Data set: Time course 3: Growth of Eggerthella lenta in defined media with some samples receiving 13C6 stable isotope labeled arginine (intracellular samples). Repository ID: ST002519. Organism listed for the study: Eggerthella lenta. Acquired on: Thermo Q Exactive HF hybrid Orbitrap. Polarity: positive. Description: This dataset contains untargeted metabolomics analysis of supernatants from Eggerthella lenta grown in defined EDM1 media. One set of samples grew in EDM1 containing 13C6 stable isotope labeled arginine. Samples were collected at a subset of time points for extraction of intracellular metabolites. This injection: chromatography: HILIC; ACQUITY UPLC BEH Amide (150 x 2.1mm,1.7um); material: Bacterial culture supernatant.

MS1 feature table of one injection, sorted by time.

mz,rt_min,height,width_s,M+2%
75.6713,1.06,1.6e5,2,-
615.0614,1.07,3.0e5,2,-
226.2167,1.07,2.8e5,337,-
486.2663,1.07,1.8e5,2,-
301.2852,1.07,1.8e5,2,-
147.9775,1.07,1.6e5,3,-
98.9659,1.09,1.2e5,6,-
314.8501,1.09,1.2e5,13,-
95.0857,1.09,1.2e5,3,-
293.8827,1.09,1.1e5,4,-
84.0445,1.09,8.2e4,12,-
224.2007,1.10,2.6e5,341,-
141.9697,1.10,2.0e5,6,-
141.9289,1.10,1.4e5,9,-
143.9811,1.10,1.2e5,13,-
355.8765,1.10,9.7e4,16,-
97.9325,1.10,9.4e4,3,-
172.1336,1.11,3.1e5,5,-
314.3056,1.11,2.8e5,2,-
199.1813,1.11,2.3e5,69,-
372.3478,1.11,2.3e5,2,-
130.0864,1.11,2.2e5,121,-
416.3745,1.11,2.2e5,2,-
99.0135,1.11,2.1e5,3,-
408.7878,1.11,2.1e5,4,-
449.8143,1.11,1.3e5,4,-
90.0915,1.11,1.0e5,4,-
102.0550,1.11,1.0e5,5,-
190.9788,1.11,9.8e4,16,-
160.1332,1.11,7.9e4,6,-
122.9641,1.12,3.2e5,3,-
100.5101,1.12,2.8e5,3,-
109.0225,1.12,2.6e5,2,-
274.2743,1.12,2.6e5,4,-
304.8922,1.12,2.5e5,3,-
160.9729,1.12,2.5e5,8,-
182.1905,1.12,2.3e5,3,-
112.0181,1.12,2.3e5,3,-
128.0708,1.12,2.2e5,10,-
120.0809,1.12,2.2e5,13,-
